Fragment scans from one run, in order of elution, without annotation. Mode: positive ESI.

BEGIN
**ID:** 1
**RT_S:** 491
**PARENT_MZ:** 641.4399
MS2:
99.0797:0.30,
103.0778:0.29,
108.0862:0.49,
117.0594:0.26,
117.0899:1.00,
175.1302:0.36,
186.1269:0.24,
245.1399:0.30,
273.1721:0.28,
284.8653:0.40,
313.2013:0.31,
315.3015:0.28,
331.1721:0.33,
336.2936:0.25,
355.1993:0.24,
378.9632:0.24,
389.2128:0.27,
390.2142:0.32,
391.2033:0.24,
406.0882:0.25,
419.2718:0.33,
421.1438:0.26,
435.3279:0.24,
445.7885:0.26,
505.3072:0.27,
506.3400:0.24,
581.3839:0.43,
582.3749:0.26,
609.3658:0.36,
612.3995:0.42,
613.4025:0.36,
620.3706:0.24,
626.3315:0.25,
637.3148:0.25,
639.3937:0.25,
639.4646:0.25
END

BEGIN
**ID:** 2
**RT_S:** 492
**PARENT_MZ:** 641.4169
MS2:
79.0645:0.04,
99.0806:0.03,
149.1325:0.03,
199.1230:0.03,
217.0535:0.03,
221.1407:0.03,
255.1567:0.03,
313.2006:0.04,
315.1863:0.04,
327.0471:0.03,
331.1856:0.03,
343.7974:0.03,
351.1153:0.03,
353.7208:0.03,
362.9214:0.03,
371.2336:0.03,
374.1602:0.03,
374.2256:0.03,
389.2127:0.04,
419.2601:0.03,
429.2849:0.03,
443.3322:0.03,
447.2567:0.03,
447.2879:0.04,
477.3002:0.03,
505.3347:0.04,
536.8237:0.03,
537.3120:0.04,
563.3721:0.03,
580.7152:0.03,
581.6960:0.03,
612.4111:0.04,
612.9192:0.07,
613.4116:0.03,
623.8512:0.03,
641.4147:1.00
END

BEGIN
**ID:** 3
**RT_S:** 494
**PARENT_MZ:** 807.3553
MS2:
113.0585:0.09,
117.0895:0.03,
135.0416:0.37,
136.0452:0.03,
153.0529:0.03,
247.0942:1.00,
248.0971:0.17,
249.1020:0.02,
359.1459:0.99,
360.1505:0.19,
361.1530:0.05,
471.1980:0.53,
472.2012:0.12,
583.2482:0.22,
584.2533:0.06,
585.2548:0.03,
695.3008:0.16,
696.3072:0.05,
697.3062:0.02,
803.5168:0.04,
804.0173:0.02,
804.5106:0.03,
807.3543:0.57
END

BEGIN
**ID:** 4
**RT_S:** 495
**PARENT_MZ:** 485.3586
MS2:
62.9134:0.02,
84.9580:0.02,
106.0641:0.02,
107.0862:0.02,
109.0993:0.02,
132.0486:0.02,
140.8227:0.02,
155.0334:0.02,
163.0986:0.02,
163.1519:0.02,
196.9690:0.02,
211.9671:0.01,
218.0505:0.02,
235.2108:0.02,
239.1172:0.02,
243.1333:0.02,
246.1650:0.02,
253.0400:0.02,
272.0251:0.01,
287.0942:0.02,
296.1992:0.02,
307.9636:0.02,
336.2536:0.02,
344.9080:0.02,
357.2630:0.02,
358.1691:0.02,
378.3017:0.01,
385.1687:0.02,
396.3921:0.02,
407.3311:0.02,
422.9163:0.02,
427.3473:0.02,
473.9041:0.02,
483.0464:0.02,
483.3806:0.03,
485.3585:1.00
END

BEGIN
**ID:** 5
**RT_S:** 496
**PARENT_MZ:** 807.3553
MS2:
113.0612:0.14,
117.0723:0.09,
117.0894:0.11,
120.0813:0.08,
131.0693:0.08,
135.0416:0.40,
164.0928:0.08,
174.0409:0.08,
175.1301:0.09,
190.1187:0.08,
203.1067:0.08,
233.1690:0.11,
247.0941:1.00,
248.0953:0.21,
248.9958:0.09,
293.1893:0.08,
294.0613:0.08,
359.1456:0.83,
360.1454:0.21,
368.2696:0.08,
393.2103:0.13,
452.7411:0.09,
471.1995:0.66,
472.1975:0.14,
473.2066:0.14,
485.3539:0.10,
567.3326:0.10,
583.2489:0.20,
584.2511:0.20,
695.3010:0.17,
784.4634:0.08,
799.5114:0.11,
803.0078:0.11,
803.5013:0.22,
804.0257:0.08,
807.3542:0.37
END

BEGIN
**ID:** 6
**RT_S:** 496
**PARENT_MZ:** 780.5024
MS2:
79.0663:0.05,
103.0380:0.09,
109.0640:0.04,
115.0740:0.04,
117.0917:0.08,
131.0676:0.04,
133.0846:0.06,
147.0657:0.04,
151.0653:0.04,
157.1185:0.06,
173.0693:0.04,
175.1338:0.14,
207.1340:0.04,
215.1391:0.05,
233.1749:0.08,
249.0053:0.04,
259.1160:0.05,
271.1863:0.04,
274.1440:0.04,
319.1266:0.07,
331.2164:0.05,
389.2580:0.04,
435.2130:0.05,
443.3575:0.04,
447.2943:0.05,
485.3552:0.06,
493.2629:0.05,
609.3322:0.05,
667.3769:0.10,
681.4654:0.06,
751.5803:0.06,
752.0042:0.05,
752.4996:0.04,
755.4615:0.04,
773.8149:0.04,
780.5034:1.00
END

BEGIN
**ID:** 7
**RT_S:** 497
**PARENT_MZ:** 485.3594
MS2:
80.9494:0.03,
87.0041:0.03,
97.0999:0.04,
123.0777:0.03,
136.0767:0.04,
168.0328:0.03,
177.0515:0.03,
207.1096:0.03,
219.0644:0.03,
231.0796:0.04,
254.9948:0.04,
265.1734:0.03,
267.2103:0.03,
271.1078:0.03,
277.7667:0.03,
281.9703:0.03,
291.1029:0.03,
294.1465:0.03,
321.2847:0.03,
321.9050:0.04,
331.2236:0.04,
332.2085:0.04,
351.2576:0.03,
372.0714:0.03,
379.8034:0.04,
388.6606:0.03,
404.3514:0.03,
407.1714:0.03,
408.7446:0.03,
409.2712:0.03,
429.2314:0.03,
437.3212:0.04,
443.2863:0.04,
479.5118:0.03,
483.3892:0.06,
485.3574:1.00
END

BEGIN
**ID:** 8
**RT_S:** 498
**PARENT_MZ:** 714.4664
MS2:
87.0425:0.02,
99.0793:0.03,
101.0613:0.02,
101.0953:0.03,
103.0371:0.02,
108.0854:0.06,
115.0748:0.04,
117.0903:0.07,
133.0849:0.02,
156.9825:0.02,
157.1209:0.05,
163.0935:0.03,
175.1311:0.05,
189.1125:0.02,
191.0847:0.02,
197.1176:0.02,
233.1734:0.03,
255.1576:0.02,
273.1804:0.04,
303.1451:0.03,
361.1825:0.03,
419.2324:0.03,
445.2640:0.02,
505.3268:0.03,
535.2994:0.04,
563.3743:0.02,
591.4545:0.02,
593.3443:0.03,
594.3459:0.02,
651.3891:0.04,
685.4603:0.04,
685.9583:0.02,
709.4376:0.02,
710.4402:0.03,
711.4459:0.03,
714.4603:1.00
END

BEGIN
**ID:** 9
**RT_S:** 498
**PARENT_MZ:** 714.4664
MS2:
87.0435:0.01,
103.0405:0.01,
108.0840:0.06,
115.0746:0.02,
116.0850:0.02,
117.0900:0.10,
147.0640:0.02,
157.1247:0.02,
159.1345:0.02,
163.0954:0.01,
175.1349:0.04,
176.1411:0.02,
201.1059:0.02,
233.1724:0.03,
249.1329:0.02,
255.1546:0.02,
281.1399:0.02,
361.1878:0.02,
389.2521:0.02,
419.2259:0.03,
447.2914:0.02,
455.2658:0.01,
477.2684:0.02,
505.3375:0.01,
535.3004:0.02,
563.3777:0.02,
593.3516:0.03,
594.3584:0.02,
651.3998:0.02,
652.3958:0.01,
685.4628:0.04,
697.4488:0.01,
706.9944:0.02,
709.4245:0.02,
710.4369:0.03,
714.4623:1.00
END

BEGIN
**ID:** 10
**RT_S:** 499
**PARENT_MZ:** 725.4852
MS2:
99.0806:0.30,
103.0456:0.30,
115.0742:0.34,
117.0902:1.00,
131.0679:0.71,
133.0869:0.65,
157.1213:0.83,
175.1335:0.96,
191.0900:0.38,
223.1225:0.30,
233.1331:0.30,
233.1740:0.55,
284.1602:0.29,
289.1241:0.32,
313.1971:0.50,
347.1630:0.42,
390.2567:0.30,
405.2132:0.49,
407.2550:0.43,
433.2566:0.30,
463.2514:0.41,
505.3275:0.36,
521.2944:0.79,
522.2941:0.31,
579.3366:0.47,
619.3959:0.31,
637.3732:0.46,
680.4697:0.32,
682.4432:0.34,
692.4516:0.81,
692.9429:0.31,
695.4187:0.74,
697.4305:0.41,
722.4587:0.42,
723.4559:0.53,
723.7741:0.35
END

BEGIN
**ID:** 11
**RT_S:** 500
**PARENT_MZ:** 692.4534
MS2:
87.0438:0.02,
97.0668:0.02,
99.0794:0.02,
101.0696:0.02,
103.0399:0.03,
108.0850:0.04,
115.0743:0.03,
117.0907:0.05,
146.1113:0.02,
157.1235:0.03,
175.1341:0.03,
233.1741:0.03,
299.0121:0.01,
313.2029:0.02,
331.2086:0.03,
332.2165:0.02,
375.1988:0.03,
376.2104:0.01,
381.2236:0.02,
389.2488:0.04,
433.2390:0.03,
434.2458:0.03,
445.2777:0.02,
447.2915:0.02,
487.3220:0.03,
491.2775:0.02,
549.3383:0.02,
563.3792:0.02,
603.4001:0.02,
607.3634:0.02,
663.4453:0.03,
663.9496:0.02,
664.4516:0.03,
685.0525:0.01,
690.1141:0.02,
692.4496:1.00
END

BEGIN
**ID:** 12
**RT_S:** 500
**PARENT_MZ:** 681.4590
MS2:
99.0837:0.17,
103.0405:0.63,
115.0754:0.43,
117.0920:0.65,
133.0887:0.23,
157.1201:0.28,
161.0785:0.45,
175.1355:0.37,
179.0999:0.22,
186.1257:0.24,
233.1779:0.20,
243.8070:0.18,
299.1479:0.29,
317.1526:0.23,
331.2075:0.23,
351.2457:0.37,
371.2406:0.28,
375.2003:1.00,
375.2465:0.20,
376.2011:0.19,
428.2857:0.18,
433.2368:0.47,
447.2944:0.22,
491.2857:0.41,
492.2831:0.36,
549.3238:0.65,
582.2413:0.18,
607.3646:0.44,
608.3684:0.46,
612.4163:0.20,
648.4230:0.24,
663.3895:0.17,
665.4092:0.72,
666.4125:0.23,
678.4312:0.18,
678.4685:0.17
END

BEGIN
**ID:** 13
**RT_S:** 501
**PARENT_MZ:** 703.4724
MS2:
89.0598:0.34,
99.0848:0.33,
103.0393:1.00,
108.0844:0.70,
117.0900:0.60,
119.0729:0.34,
133.0885:0.33,
144.0831:0.62,
147.0587:0.54,
149.0965:0.44,
175.1340:0.79,
205.1107:0.63,
303.1400:0.65,
313.1949:0.63,
331.2101:0.34,
351.4112:0.35,
361.1750:0.55,
379.1421:0.49,
389.2578:0.45,
419.2255:0.57,
420.2278:0.66,
447.2839:0.50,
452.2220:0.34,
505.3301:0.35,
535.3055:0.43,
593.3476:0.78,
597.2746:0.34,
651.3947:0.56,
651.4027:0.39,
660.2869:0.39,
691.5510:0.35,
695.4558:0.36,
699.9260:0.43,
701.4556:0.52
END

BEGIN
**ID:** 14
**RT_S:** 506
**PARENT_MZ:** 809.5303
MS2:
79.0670:0.03,
86.0949:0.03,
97.0654:0.03,
99.0458:0.03,
99.0801:0.04,
103.0370:0.05,
108.0830:0.05,
115.0755:0.04,
117.0907:0.11,
131.0679:0.04,
137.1064:0.05,
175.1337:0.05,
177.1164:0.05,
180.0883:0.03,
182.1306:0.03,
186.1250:0.06,
195.1484:0.03,
233.1742:0.04,
244.1712:0.04,
255.1658:0.03,
265.1648:0.03,
313.1985:0.05,
319.1414:0.04,
331.2136:0.04,
371.1509:0.03,
389.2574:0.06,
435.2267:0.04,
447.2950:0.05,
493.2682:0.03,
667.3846:0.04,
667.4334:0.03,
726.4518:0.03,
737.5046:0.03,
780.5361:0.04,
783.4665:0.04,
809.5273:1.00
END

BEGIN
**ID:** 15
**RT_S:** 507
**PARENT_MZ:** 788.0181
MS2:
87.0554:0.03,
103.0411:0.05,
108.0857:0.05,
115.0748:0.05,
117.0913:0.09,
133.0841:0.05,
137.1030:0.04,
157.1268:0.04,
175.1305:0.08,
233.1774:0.03,
291.2167:0.04,
297.1551:0.03,
309.2223:0.04,
313.2032:0.04,
333.1524:0.04,
371.2408:0.03,
389.2519:0.04,
390.2547:0.04,
391.2637:0.04,
429.3003:0.04,
447.2950:0.05,
449.2362:0.03,
450.2856:0.03,
479.2802:0.03,
505.3360:0.04,
507.2748:0.03,
545.3778:0.03,
595.3742:0.04,
623.3685:0.04,
624.3721:0.03,
653.4200:0.03,
739.4474:0.04,
751.5253:0.03,
759.0214:0.03,
786.4730:0.03,
788.0151:1.00
END

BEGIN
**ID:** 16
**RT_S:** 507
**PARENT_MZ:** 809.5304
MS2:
79.0668:0.05,
89.0564:0.04,
101.0980:0.04,
103.0402:0.06,
108.0879:0.07,
115.0746:0.10,
117.0927:0.13,
133.0853:0.04,
157.1030:0.08,
157.1284:0.04,
158.0815:0.04,
175.1359:0.09,
176.1386:0.05,
186.1254:0.06,
233.1813:0.13,
238.1333:0.04,
242.0605:0.04,
313.1913:0.04,
341.1731:0.05,
349.2580:0.04,
351.2637:0.06,
377.1783:0.04,
447.2931:0.06,
448.2991:0.05,
461.2681:0.04,
468.2376:0.04,
542.7394:0.04,
551.3049:0.04,
590.3884:0.04,
603.4097:0.05,
609.3424:0.05,
725.4337:0.04,
773.5159:0.04,
780.5288:0.06,
807.8421:0.06,
809.5256:1.00
END

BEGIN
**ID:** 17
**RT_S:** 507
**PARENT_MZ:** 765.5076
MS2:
81.0681:0.03,
98.0589:0.02,
99.0807:0.04,
103.0403:0.04,
108.0860:0.05,
109.1415:0.02,
115.0753:0.05,
117.0911:0.09,
131.0732:0.03,
133.0868:0.04,
157.1014:0.04,
157.1254:0.03,
175.1342:0.09,
176.1377:0.02,
177.1294:0.02,
186.1273:0.03,
204.1565:0.02,
215.1467:0.02,
233.1792:0.05,
313.2005:0.04,
389.2501:0.02,
390.2582:0.03,
405.2128:0.02,
429.2813:0.03,
447.2861:0.02,
463.2564:0.03,
563.3575:0.02,
579.3414:0.04,
637.3836:0.04,
665.3643:0.02,
696.4283:0.02,
736.4897:0.04,
753.4577:0.04,
754.4615:0.02,
763.5529:0.02,
765.5010:1.00
END

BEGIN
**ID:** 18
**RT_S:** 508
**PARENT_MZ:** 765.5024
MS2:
79.0666:0.04,
87.0461:0.02,
97.0317:0.02,
97.0670:0.02,
103.0388:0.02,
108.0845:0.05,
115.0747:0.04,
117.0924:0.08,
137.1042:0.02,
145.0978:0.02,
150.1010:0.02,
157.1196:0.03,
175.1332:0.09,
186.1256:0.02,
209.1037:0.02,
233.1772:0.04,
245.0818:0.02,
313.1982:0.05,
331.2084:0.02,
347.1685:0.02,
348.1718:0.03,
371.2536:0.02,
389.2477:0.03,
405.2127:0.03,
447.3008:0.02,
448.2991:0.02,
461.2639:0.02,
563.3809:0.02,
579.3439:0.02,
651.4283:0.04,
695.4197:0.03,
696.4315:0.02,
736.4927:0.04,
753.4609:0.04,
763.5480:0.02,
765.4990:1.00
END

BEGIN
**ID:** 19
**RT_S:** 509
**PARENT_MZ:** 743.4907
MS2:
88.0516:0.02,
101.0951:0.03,
103.0410:0.03,
108.0863:0.05,
115.0752:0.03,
117.0914:0.14,
133.0863:0.03,
137.1135:0.02,
157.1204:0.04,
163.1009:0.03,
175.1339:0.05,
177.1094:0.03,
206.1389:0.02,
233.1752:0.07,
254.1459:0.02,
291.2165:0.02,
313.2010:0.04,
331.2086:0.05,
349.2574:0.02,
354.0728:0.02,
361.1836:0.04,
371.2332:0.04,
389.2517:0.02,
419.2256:0.03,
419.2534:0.02,
447.2925:0.03,
477.2920:0.03,
506.3377:0.03,
564.3692:0.02,
683.7892:0.03,
697.4304:0.02,
709.4383:0.04,
714.4829:0.03,
715.4671:0.03,
741.5477:0.02,
743.4852:1.00
END

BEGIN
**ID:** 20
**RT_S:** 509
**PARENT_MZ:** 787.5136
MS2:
89.0722:0.06,
97.0709:0.04,
99.0804:0.06,
103.0387:0.05,
108.0871:0.12,
115.0404:0.04,
115.0781:0.06,
117.0906:0.20,
131.0698:0.06,
138.0976:0.04,
157.1244:0.07,
175.1345:0.13,
186.1250:0.06,
197.1263:0.04,
207.1209:0.06,
209.0375:0.04,
215.1377:0.04,
233.1747:0.11,
295.2296:0.05,
313.1972:0.06,
317.2438:0.05,
333.1545:0.05,
360.3221:0.05,
406.3290:0.07,
446.2859:0.05,
448.3273:0.04,
449.2327:0.06,
553.2413:0.05,
563.3801:0.05,
579.3391:0.04,
602.4514:0.04,
656.6738:0.05,
681.4001:0.05,
739.4574:0.08,
758.5139:0.05,
787.5120:1.00
END

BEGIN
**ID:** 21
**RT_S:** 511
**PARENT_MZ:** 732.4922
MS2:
103.0392:0.57,
108.0866:0.29,
115.0755:0.31,
117.0909:1.00,
147.0670:0.28,
157.1210:0.33,
175.1338:0.63,
233.1798:0.46,
255.1576:0.25,
263.1503:0.28,
281.3207:0.28,
313.1949:0.40,
314.1978:0.23,
351.2497:0.28,
361.1837:0.53,
371.2308:0.34,
389.2545:0.27,
397.2339:0.25,
406.3318:0.41,
419.2234:0.70,
421.2309:0.28,
447.2876:0.30,
455.2756:0.22,
477.2703:0.33,
535.3116:0.63,
555.3750:0.25,
593.3444:0.90,
594.3490:0.32,
649.3807:0.23,
651.3946:0.65,
652.3901:0.39,
709.4412:0.29,
710.4362:0.32,
728.9580:0.22,
729.4683:0.40,
729.9973:0.36
END

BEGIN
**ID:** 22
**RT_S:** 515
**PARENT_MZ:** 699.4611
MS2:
97.0647:0.03,
109.1015:0.03,
115.0731:0.04,
117.0931:0.05,
133.0890:0.04,
141.0211:0.04,
144.0811:0.03,
157.1253:0.03,
175.1316:0.05,
195.1793:0.03,
196.1024:0.03,
233.1741:0.05,
313.2053:0.03,
318.2032:0.03,
331.2067:0.07,
369.1709:0.03,
371.2096:0.03,
389.2198:0.03,
390.2108:0.04,
440.2676:0.04,
447.2543:0.04,
447.2917:0.03,
448.2888:0.04,
462.2748:0.03,
505.2975:0.04,
505.3364:0.03,
535.3359:0.03,
621.3843:0.03,
623.3990:0.03,
632.4119:0.04,
639.7506:0.03,
644.4159:0.04,
670.4543:0.07,
670.9584:0.04,
681.4086:0.03,
699.4561:1.00
END

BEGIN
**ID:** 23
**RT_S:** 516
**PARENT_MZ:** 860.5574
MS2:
99.0787:0.12,
103.0410:0.05,
103.0577:0.06,
117.0907:0.10,
133.0910:0.05,
144.0757:0.04,
147.0659:0.04,
157.1201:0.07,
166.0879:0.04,
175.1352:0.06,
177.1143:0.07,
180.0885:0.04,
186.1293:0.07,
193.1184:0.04,
200.7735:0.05,
215.1476:0.08,
233.1711:0.06,
331.2259:0.07,
347.1975:0.04,
363.1629:0.04,
363.1985:0.04,
389.2473:0.08,
421.2072:0.07,
447.2943:0.04,
452.1623:0.04,
495.3209:0.05,
537.2919:0.05,
563.3789:0.05,
596.3315:0.06,
709.4020:0.05,
711.4009:0.07,
769.4533:0.05,
827.3860:0.04,
827.4883:0.06,
831.5770:0.07,
860.5560:1.00
END

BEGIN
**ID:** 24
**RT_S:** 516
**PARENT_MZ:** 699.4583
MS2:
79.0663:0.03,
115.0756:0.06,
117.0907:0.07,
131.0705:0.02,
157.1215:0.03,
175.0975:0.02,
175.1317:0.03,
176.1349:0.02,
185.1140:0.02,
186.1254:0.03,
233.1716:0.06,
306.2845:0.02,
313.2031:0.03,
331.1764:0.04,
331.1861:0.03,
339.8650:0.02,
343.2223:0.02,
367.2138:0.02,
389.2175:0.03,
389.2479:0.06,
419.2678:0.02,
425.3033:0.02,
433.2705:0.02,
447.2874:0.07,
462.2531:0.02,
477.2957:0.04,
563.3683:0.02,
579.3636:0.03,
621.3894:0.05,
639.7605:0.03,
670.4500:0.07,
670.9579:0.06,
679.4136:0.04,
684.1046:0.02,
697.4160:0.03,
699.4555:1.00
END

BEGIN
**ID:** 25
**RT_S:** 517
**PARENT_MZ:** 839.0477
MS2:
100.0845:0.04,
108.0838:0.06,
115.0757:0.05,
117.0573:0.03,
117.0905:0.15,
151.0665:0.04,
157.1217:0.09,
175.1311:0.11,
210.9352:0.04,
221.1385:0.04,
233.1732:0.07,
251.1557:0.04,
299.1800:0.04,
313.1981:0.04,
320.2559:0.04,
389.2527:0.04,
409.7784:0.03,
435.2206:0.05,
435.2558:0.04,
447.2959:0.06,
493.2655:0.07,
505.3369:0.04,
506.3895:0.04,
543.6951:0.04,
667.3828:0.05,
722.4706:0.03,
726.4195:0.07,
783.4809:0.04,
797.8333:0.04,
799.5019:0.04,
839.0436:1.00
END

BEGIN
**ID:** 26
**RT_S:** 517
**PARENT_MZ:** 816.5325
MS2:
87.0412:0.04,
99.0808:0.03,
103.0396:0.05,
108.0838:0.09,
115.0757:0.11,
117.0899:0.11,
157.1031:0.04,
157.1237:0.04,
161.1168:0.03,
175.1347:0.09,
186.1250:0.04,
207.1239:0.04,
233.1771:0.05,
234.1748:0.02,
274.1606:0.03,
291.2138:0.04,
313.1911:0.03,
349.2710:0.03,
362.7248:0.02,
389.2504:0.07,
391.1955:0.03,
391.2596:0.03,
426.8749:0.02,
447.2871:0.07,
505.3318:0.05,
507.2654:0.03,
609.3832:0.04,
623.3564:0.04,
624.3711:0.04,
637.3754:0.03,
681.4108:0.03,
721.3116:0.03,
739.4417:0.03,
797.4872:0.02,
814.5453:0.07,
816.5300:1.00
END

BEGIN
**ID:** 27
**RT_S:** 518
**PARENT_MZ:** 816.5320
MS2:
79.0541:0.02,
108.0858:0.07,
115.0744:0.04,
117.0902:0.07,
128.0431:0.02,
131.0715:0.03,
139.1130:0.02,
157.1010:0.05,
186.1252:0.03,
191.0923:0.03,
199.0197:0.02,
206.1412:0.02,
219.1766:0.02,
233.1757:0.04,
255.1607:0.04,
333.1495:0.02,
371.2424:0.02,
375.2385:0.03,
389.2511:0.05,
391.1930:0.04,
411.7410:0.02,
448.3079:0.04,
449.2336:0.03,
507.2736:0.03,
563.3856:0.03,
565.3254:0.03,
623.3541:0.05,
623.3909:0.05,
681.4089:0.02,
711.4464:0.03,
739.4387:0.04,
740.4385:0.02,
753.4629:0.02,
788.0444:0.03,
798.4915:0.03,
816.5323:1.00
END

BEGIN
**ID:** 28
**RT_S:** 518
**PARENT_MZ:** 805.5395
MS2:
108.0835:0.26,
117.0903:1.00,
118.0959:0.35,
131.0729:0.32,
133.0809:0.39,
137.1108:0.36,
137.1387:0.26,
175.1329:0.47,
197.1200:0.31,
235.1178:0.53,
255.1520:0.35,
274.1666:0.26,
275.1140:0.34,
283.1772:0.26,
293.1563:0.29,
311.1696:0.26,
333.1545:0.28,
333.1872:0.26,
389.2525:0.42,
391.1923:0.41,
411.1805:0.35,
449.2428:0.57,
450.2411:0.28,
504.2629:0.27,
507.2796:0.45,
563.3633:0.29,
565.3299:0.64,
623.3707:0.26,
624.3626:0.31,
681.4056:0.50,
682.3956:0.33,
739.4478:0.58,
740.4446:0.30,
765.5182:0.30,
797.4821:0.38,
802.5084:0.27
END

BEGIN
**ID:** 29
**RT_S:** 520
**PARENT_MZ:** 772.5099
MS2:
87.0415:0.02,
99.0805:0.02,
103.0392:0.05,
108.0850:0.04,
115.0754:0.02,
117.0910:0.13,
135.1141:0.02,
147.0672:0.03,
157.1221:0.04,
173.9156:0.02,
175.1327:0.06,
215.1631:0.02,
233.1770:0.02,
273.1865:0.02,
331.2119:0.03,
389.2469:0.02,
419.2243:0.03,
429.2802:0.02,
447.2923:0.05,
477.2652:0.04,
503.3173:0.02,
519.3261:0.02,
535.3055:0.02,
536.3156:0.02,
561.3641:0.02,
564.3764:0.02,
593.3475:0.02,
621.4147:0.02,
622.4290:0.02,
623.4163:0.02,
651.3868:0.03,
653.4182:0.02,
744.5045:0.03,
767.4778:0.04,
769.4771:0.02,
772.5062:1.00
END

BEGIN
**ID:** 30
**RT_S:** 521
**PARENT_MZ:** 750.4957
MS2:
79.0630:0.03,
81.0696:0.03,
87.0472:0.03,
101.0577:0.02,
103.0389:0.05,
108.0864:0.05,
117.0906:0.05,
133.0883:0.02,
157.1224:0.04,
175.1351:0.05,
233.1749:0.03,
313.2043:0.02,
317.1556:0.02,
331.2086:0.04,
343.2314:0.02,
357.1875:0.02,
375.2026:0.02,
389.2484:0.02,
429.2864:0.02,
433.2418:0.05,
447.2899:0.04,
488.3297:0.02,
505.3385:0.03,
549.3206:0.02,
549.3495:0.02,
563.3785:0.02,
607.3583:0.03,
619.4002:0.02,
689.7964:0.02,
721.4828:0.03,
747.4860:0.05,
747.8203:0.04,
748.1550:0.03,
748.4846:0.04,
748.8264:0.02,
750.4943:1.00
END

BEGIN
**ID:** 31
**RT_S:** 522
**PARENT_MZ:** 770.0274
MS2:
99.0810:0.51,
103.0372:0.58,
108.0852:0.48,
115.0741:0.51,
117.0916:1.00,
157.1028:0.35,
157.1252:0.37,
172.0905:0.52,
175.1334:0.86,
186.1214:0.81,
195.1492:0.34,
233.1744:0.85,
255.1555:0.35,
314.2022:0.36,
387.2446:0.36,
389.2531:0.42,
419.2231:0.54,
447.2924:0.72,
477.2642:0.45,
478.2708:0.37,
505.3388:0.52,
535.3140:0.60,
593.3526:0.49,
594.3616:0.52,
679.4677:0.34,
710.4421:0.42,
718.4601:0.38,
721.4313:0.33,
743.5002:0.53,
744.0054:0.35,
766.0172:0.48,
766.5127:0.61,
767.0126:0.60,
767.4811:0.53,
767.5316:0.56,
768.4946:0.46
END

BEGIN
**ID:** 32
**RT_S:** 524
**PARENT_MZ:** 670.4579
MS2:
98.0686:0.02,
117.0909:0.03,
133.0865:0.03,
157.1288:0.02,
166.0885:0.02,
175.1351:0.05,
233.1769:0.03,
283.1702:0.03,
299.1986:0.02,
313.1975:0.02,
331.2157:0.02,
353.2108:0.02,
371.2388:0.03,
377.2084:0.02,
389.2549:0.02,
435.2307:0.02,
447.2914:0.03,
448.3278:0.02,
505.3343:0.04,
561.3552:0.02,
563.3768:0.06,
564.3771:0.02,
610.0714:0.02,
621.4181:0.04,
651.3890:0.02,
663.5698:0.02,
667.4205:0.02,
668.4101:0.02,
668.7402:0.02,
670.4573:1.00
END

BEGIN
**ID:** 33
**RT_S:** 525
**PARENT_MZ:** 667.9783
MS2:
103.0400:0.44,
115.0755:0.39,
117.0943:0.62,
133.0923:0.49,
173.0780:0.34,
175.1317:0.52,
255.1568:0.30,
273.1884:0.33,
291.2154:0.33,
311.2848:0.30,
313.1972:0.63,
314.2060:0.32,
371.2386:0.31,
372.2383:0.33,
379.2439:0.40,
389.2507:0.65,
390.2564:0.31,
403.2299:0.48,
411.2532:0.34,
421.2090:0.30,
429.2817:0.39,
447.2907:1.00,
505.3337:0.86,
506.3384:0.42,
557.4113:0.34,
563.3759:0.78,
610.0661:0.36,
621.4227:0.64,
639.3425:0.38,
664.0922:0.30,
664.4220:0.62,
664.7683:0.78,
665.0930:0.40,
665.4403:0.69
END

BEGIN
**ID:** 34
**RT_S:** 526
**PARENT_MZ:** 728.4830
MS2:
108.0859:0.05,
115.0720:0.03,
117.0505:0.02,
117.0931:0.09,
133.0842:0.03,
151.1013:0.02,
175.1369:0.03,
177.1148:0.02,
210.1196:0.04,
233.1773:0.02,
271.1285:0.02,
306.2802:0.04,
331.2087:0.04,
372.2142:0.02,
389.2133:0.03,
389.2570:0.07,
419.2572:0.03,
425.2762:0.02,
447.2594:0.03,
447.2914:0.08,
464.3044:0.02,
478.1349:0.02,
503.2791:0.03,
505.3095:0.04,
506.3320:0.03,
563.3400:0.03,
621.3929:0.03,
651.4421:0.02,
661.4609:0.03,
668.4223:0.02,
679.4225:0.03,
679.4513:0.03,
699.4803:0.04,
699.9733:0.05,
700.4798:0.04,
728.4804:1.00
END

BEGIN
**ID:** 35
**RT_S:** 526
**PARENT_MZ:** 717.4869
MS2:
108.0859:0.43,
115.0750:0.34,
117.0546:0.88,
117.0915:0.95,
133.0846:0.37,
157.1232:1.00,
175.0984:0.49,
175.1347:0.70,
177.1185:0.37,
186.1102:0.45,
197.1148:0.31,
249.1647:0.34,
313.1677:0.33,
313.1978:0.33,
331.1696:0.48,
371.2040:0.31,
372.2187:0.36,
387.1949:0.31,
389.2151:0.75,
447.2516:0.62,
447.2992:0.78,
448.2635:0.46,
457.2888:0.41,
487.3228:0.31,
505.2993:0.80,
506.3040:0.42,
537.3396:0.33,
561.3269:0.34,
563.3451:0.53,
564.3406:0.41,
613.8692:0.39,
621.3870:0.61,
658.7674:0.35,
681.4414:0.35,
714.9897:0.55,
715.4923:0.34
END

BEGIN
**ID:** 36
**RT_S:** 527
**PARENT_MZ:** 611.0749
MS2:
87.0620:0.36,
103.0560:0.39,
108.0854:0.98,
115.0760:0.89,
117.0904:0.62,
133.0838:0.56,
157.1225:0.47,
175.1315:0.64,
177.1138:1.00,
233.1696:0.49,
348.2179:0.50,
350.2166:0.38,
351.2278:0.40,
367.2254:0.50,
389.2518:0.72,
393.2103:0.45,
418.2354:0.57,
429.2773:0.42,
437.2376:0.70,
438.2339:0.44,
447.2879:0.61,
459.2975:0.37,
469.2895:0.50,
470.3294:0.41,
495.2825:0.37,
505.3310:0.35,
523.2735:0.48,
608.3789:0.47
END

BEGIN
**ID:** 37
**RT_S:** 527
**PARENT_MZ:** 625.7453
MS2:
99.0790:0.03,
103.0379:0.03,
117.0928:0.03,
175.1329:0.02,
195.0910:0.02,
285.9479:0.02,
290.9260:0.02,
329.9512:0.03,
331.9577:0.02,
389.2576:0.02,
393.9699:0.05,
394.9725:0.04,
395.9659:0.03,
415.9769:0.02,
416.9690:0.03,
455.9936:0.03,
461.2775:0.02,
462.2866:0.02,
475.9961:0.02,
476.9963:0.03,
477.9889:0.07,
491.2947:0.03,
505.3353:0.02,
540.0070:0.09,
541.0118:0.13,
558.0209:0.02,
559.0166:0.04,
572.0222:0.02,
611.3619:0.03,
621.4158:0.03,
621.8694:0.02,
622.0294:0.42,
623.0342:1.00,
623.3712:0.03,
624.0342:0.17,
625.7428:0.15
END

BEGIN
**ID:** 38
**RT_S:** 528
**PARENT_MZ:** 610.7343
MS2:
87.0418:0.17,
115.0762:0.35,
117.0899:0.29,
133.0844:0.20,
151.0914:0.17,
166.0898:0.15,
175.1355:0.14,
176.1354:0.13,
177.1216:0.18,
197.1175:0.13,
303.1379:0.14,
313.2032:0.15,
319.1691:0.16,
335.1230:0.16,
371.2365:0.21,
373.7220:0.13,
389.2496:0.19,
393.2133:0.22,
417.2501:0.16,
437.2463:0.14,
440.2647:0.21,
447.2953:0.13,
451.2543:0.18,
489.3010:0.13,
495.2820:0.14,
505.3454:0.31,
553.3213:0.16,
554.3167:0.14,
563.3840:0.20,
586.0664:0.22,
587.4003:0.15,
610.7305:1.00
END

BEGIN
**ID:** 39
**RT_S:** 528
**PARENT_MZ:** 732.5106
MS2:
99.0766:0.11,
100.0828:0.10,
115.0790:0.10,
117.0932:0.14,
131.0670:0.10,
175.1325:0.18,
186.1239:0.11,
197.1167:0.11,
233.1732:0.12,
285.1682:0.13,
313.1986:0.13,
389.2482:0.21,
419.2665:0.15,
447.2922:0.11,
448.2954:0.10,
477.3044:0.19,
505.3307:0.12,
535.3456:0.19,
563.3669:0.17,
569.3445:0.10,
593.3923:0.12,
651.4319:0.15,
673.4471:0.10,
689.4460:0.10,
699.4667:0.14,
699.9806:0.17,
700.4828:0.13,
700.9737:0.12,
707.4510:0.12,
709.4708:0.14,
728.4825:0.16,
728.9798:1.00,
729.3876:0.10,
729.4803:0.67,
729.9888:0.23,
730.4899:0.28
END

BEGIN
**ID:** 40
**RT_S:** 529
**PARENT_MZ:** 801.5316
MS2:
87.0457:0.03,
87.0619:0.02,
99.0774:0.03,
101.0956:0.02,
108.0843:0.05,
115.0745:0.03,
117.0905:0.08,
157.1215:0.03,
175.1322:0.04,
195.1538:0.03,
215.1512:0.03,
233.1745:0.03,
291.2166:0.03,
301.1405:0.02,
313.2006:0.03,
331.2164:0.02,
371.2411:0.03,
429.2793:0.02,
447.2929:0.07,
465.3475:0.02,
477.2605:0.05,
491.7488:0.02,
505.3265:0.02,
535.3094:0.03,
551.3521:0.02,
565.3560:0.02,
593.3516:0.03,
651.4379:0.02,
679.4520:0.02,
767.4705:0.03,
769.4856:0.02,
772.5225:0.02,
773.0254:0.02,
773.5258:0.02,
779.5458:0.02,
801.5273:1.00
END

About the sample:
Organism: Mus musculus
Acquired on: maXis
Run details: material: feces; treatment: drinking water only (control); treatment stage: Post-treatment; method: C18 reverse phase, positive ESI LC-MS/MS; time: day after treatment: d17
Keywords: Metabolomics
Accession: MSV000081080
